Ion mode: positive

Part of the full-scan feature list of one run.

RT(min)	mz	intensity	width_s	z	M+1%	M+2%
16.48	532.488	2.1e1	5	-	-	-
16.49	574.541	3.0e1	9	-	-	-
16.49	674.648	3.0e1	12	-	-	-
16.49	551.531	2.6e1	9	-	-	-
16.49	669.619	1.8e1	4	-	-	-
16.49	509.488	1.3e1	3	-	-	-
16.49	741.697	1.1e1	5	-	-	-
16.49	129.983	7.5e0	4	-	-	-
16.50	550.535	4.5e1	16	-	-	-
16.50	624.196	3.3e1	6	-	-	-
16.50	647.620	2.8e1	4	-	-	-
16.50	692.704	2.4e1	9	-	-	-
16.50	112.090	2.3e1	8	-	-	-
16.50	521.470	1.5e1	5	-	-	-
16.50	767.704	8.1e0	6	-	-	-
16.51	575.530	2.7e1	4	-	-	-
16.51	555.564	1.9e1	3	-	-	-
16.51	721.590	1.7e1	5	-	-	-
16.51	557.474	1.3e1	5	-	-	-
16.51	124.091	1.0e1	9	-	-	-
16.51	141.959	9.4e0	3	-	-	-
16.52	605.588	4.2e1	4	-	-	-
16.52	610.627	3.1e1	4	-	-	-
16.52	635.641	2.1e1	4	-	-	-
16.52	544.487	1.5e1	3	-	-	-
16.52	517.448	1.5e1	9	-	-	-
16.52	170.102	1.3e1	4	-	-	-
16.52	562.533	4.0e1	10	-	-	-
16.52	577.542	3.5e1	8	-	-	-
16.52	663.662	2.9e1	4	-	-	-
16.52	548.507	2.6e1	2	-	-	-
16.52	633.614	2.5e1	6	-	-	-
16.52	553.557	2.1e1	5	-	-	-
16.52	731.720	1.4e1	5	-	-	-
16.53	567.555	2.9e1	5	-	-	-
16.53	655.604	1.6e1	6	-	-	-
16.54	579.571	4.0e1	10	-	-	-
16.54	621.603	3.9e1	9	-	-	-
16.54	644.606	3.4e1	5	-	-	-
16.55	538.531	4.7e1	18	-	-	-
16.55	660.643	4.3e1	9	-	-	-
16.55	676.679	3.9e1	6	-	-	-
16.55	551.544	3.1e1	9	-	-	-
16.55	678.699	2.7e1	8	-	-	-
16.55	512.519	2.7e1	5	-	-	-
16.55	563.534	2.5e1	3	-	-	-
16.55	531.460	2.2e1	3	-	-	-
16.55	532.497	1.6e1	5	-	-	-
16.55	185.121	8.1e0	6	-	-	-
16.56	646.625	3.9e1	9	-	-	-
16.56	664.658	3.7e1	6	-	-	-
16.56	623.631	2.2e1	4	-	-	-
16.56	139.991	1.6e1	2	-	-	-
16.56	611.541	1.5e1	7	-	-	-
16.56	599.529	1.4e1	3	-	-	-
16.56	157.090	1.2e1	4	-	-	-
16.57	609.618	3.5e1	10	-	-	-
16.57	547.496	2.8e1	6	-	-	-
16.57	103.959	2.5e1	7	-	-	-
16.57	659.630	2.1e1	5	-	-	-
16.57	556.576	2.1e1	4	-	-	-
16.57	570.607	1.9e1	3	-	-	-
16.57	229.144	1.6e1	6	-	-	-
16.57	511.488	1.4e1	5	-	-	-
16.57	638.656	3.0e1	6	-	-	-
16.57	537.510	2.4e1	4	-	-	-
16.57	716.692	1.8e1	5	-	-	-
16.57	481.448	1.3e1	2	-	-	-
16.57	226.963	1.1e1	6	-	-	-
16.58	579.581	2.6e1	4	-	-	-
16.58	600.560	2.5e1	8	-	-	-
16.58	628.588	2.2e1	4	-	-	-
16.58	113.113	8.6e0	4	-	-	-
16.59	652.659	3.9e1	7	-	-	-
16.59	575.534	3.4e1	3	-	-	-
16.59	561.517	2.9e1	6	-	-	-
16.59	690.693	2.8e1	4	-	-	-
16.60	596.607	4.4e1	6	-	-	-
16.60	574.531	3.4e1	10	-	-	-
16.60	665.674	2.5e1	5	-	-	-
16.60	522.499	2.4e1	5	-	-	-
16.60	111.092	2.4e1	6	-	-	-
16.60	510.499	2.2e1	3	-	-	-
16.60	171.150	1.2e1	3	-	-	-
16.60	140.997	1.0e1	4	-	-	-
16.60	451.409	8.1e0	5	-	-	-
16.61	618.588	4.7e1	3	-	-	-
16.61	550.528	3.2e1	7	-	-	-
16.61	586.521	2.9e1	7	-	-	-
16.61	136.025	2.5e1	5	-	-	-
16.61	626.644	2.5e1	5	-	-	-
16.61	629.558	2.2e1	7	-	-	-
16.61	698.646	1.5e1	5	-	-	-
16.61	693.710	1.1e1	5	-	-	-
16.62	619.589	3.5e1	9	-	-	-
16.62	112.088	2.7e1	8	-	-	-
16.62	531.472	1.4e1	5	-	-	-
16.63	604.582	4.4e1	5	-	-	-
16.63	536.519	3.1e1	8	-	-	-
16.63	642.589	2.7e1	3	-	-	-
16.63	647.616	2.5e1	4	-	-	-
16.63	656.607	1.9e1	4	-	-	-
16.63	670.635	1.9e1	5	-	-	-
16.63	517.435	1.4e1	6	-	-	-
16.63	382.319	8.1e0	7	-	-	-
16.63	678.684	3.4e1	4	-	-	-
16.63	650.646	3.2e1	4	-	-	-
16.63	512.530	2.4e1	7	-	-	-
16.63	587.530	2.1e1	4	-	-	-
16.63	613.532	1.9e1	3	-	-	-
16.63	625.650	1.4e1	4	-	-	-
16.64	632.623	4.7e1	7	-	-	-
16.64	672.631	3.4e1	6	-	-	-
16.64	633.611	2.6e1	3	-	-	-
16.65	577.545	3.6e1	3	-	-	-
16.65	627.568	1.8e1	7	-	-	-
16.66	676.676	3.9e1	4	-	-	-
16.66	261.149	2.8e1	3	-	-	-
16.66	645.608	2.1e1	5	-	-	-
16.66	525.519	1.7e1	3	-	-	-
16.66	143.961	1.4e1	7	-	-	-
16.66	124.086	1.2e1	6	-	-	-
16.66	697.628	9.7e0	6	-	-	-
16.67	582.596	4.6e1	5	-	-	-
16.67	167.038	4.4e1	4	-	-	-
16.67	562.542	3.5e1	4	-	-	-
16.67	581.576	3.2e1	5	-	-	-
16.67	182.196	3.1e1	9	-	-	-
16.67	605.573	3.1e1	4	-	-	-
16.67	540.551	3.0e1	9	-	-	-
16.67	534.508	2.5e1	5	-	-	-
16.68	590.573	4.2e1	5	-	-	-
16.68	416.388	3.0e1	4	-	-	-
16.68	684.651	2.6e1	7	-	-	-
16.68	158.967	1.8e1	6	-	-	-
16.68	304.987	7.2e0	3	-	-	-
16.68	783.590	3.4e1	4	-	-	-
16.68	554.562	3.0e1	6	-	-	-
16.68	647.629	2.9e1	4	-	-	-
16.68	533.476	1.7e1	4	-	-	-
16.68	527.537	1.7e1	5	-	-	-
16.69	634.622	4.7e1	7	-	-	-
16.69	618.595	4.5e1	8	-	-	-
16.69	567.564	2.7e1	6	-	-	-
16.69	601.551	2.4e1	3	-	-	-
16.69	505.452	1.9e1	7	-	-	-
16.69	675.657	1.8e1	7	-	-	-
16.69	641.583	1.8e1	6	-	-	-
16.69	484.476	1.4e1	2	-	-	-
16.70	609.605	3.5e1	4	-	-	-
16.70	103.957	2.4e1	12	-	-	-
16.70	147.935	1.1e1	5	-	-	-
16.70	184.989	8.1e0	2	-	-	-
16.71	589.541	3.2e1	5	-	-	-
16.71	644.610	2.8e1	4	-	-	-
16.71	571.483	2.7e1	11	-	-	-
16.71	615.548	2.2e1	3	-	-	-
16.71	585.516	2.1e1	9	-	-	-
16.71	665.660	2.0e1	4	-	-	-
16.71	706.701	1.7e1	3	-	-	-
16.72	632.614	4.3e1	4	-	-	-
16.72	564.537	4.2e1	3	-	-	-
16.72	624.632	3.6e1	5	-	-	-
16.72	579.560	3.1e1	7	-	-	-
16.72	577.553	3.0e1	6	-	-	-
16.72	643.602	2.8e1	6	-	-	-
16.72	549.514	2.4e1	6	-	-	-
16.72	443.335	1.1e1	5	-	-	-
16.73	550.538	3.9e1	3	-	-	-
16.73	535.500	2.9e1	11	-	-	-
16.73	560.529	2.7e1	6	-	-	-
16.73	695.712	1.2e1	4	-	-	-
16.73	171.154	1.1e1	3	-	-	-
16.73	602.567	3.3e1	8	-	-	-
16.73	645.607	2.3e1	3	-	-	-
16.74	562.533	3.3e1	3	-	-	-
16.74	613.552	2.7e1	3	-	-	-
16.74	522.498	2.5e1	4	-	-	-
16.74	572.510	2.1e1	4	-	-	-
16.74	511.508	1.8e1	7	-	-	-
16.74	497.475	1.4e1	3	-	-	-
16.74	532.495	1.3e1	4	-	-	-
16.75	568.577	4.7e1	7	-	-	-
16.75	635.637	2.4e1	3	-	-	-
16.75	423.358	1.2e1	4	-	-	-
16.75	720.726	1.1e1	4	-	-	-
16.76	578.565	4.4e1	3	-	-	-
16.76	605.574	3.5e1	3	-	-	-
16.76	217.111	1.8e1	4	-	-	-
16.76	518.470	1.5e1	4	-	-	-
16.77	716.711	1.5e1	3	-	-	-
16.77	527.556	9.1e0	7	-	-	-
16.77	130.162	5.1e0	6	-	-	-
16.78	596.607	4.5e1	8	-	-	-
16.78	265.965	1.5e1	7	-	-	-
16.78	105.955	1.2e1	8	-	-	-
16.79	680.689	2.6e1	6	-	-	-
16.79	522.512	3.0e1	5	-	-	-
16.79	537.514	2.9e1	4	-	-	-
16.79	553.554	2.5e1	5	-	-	-
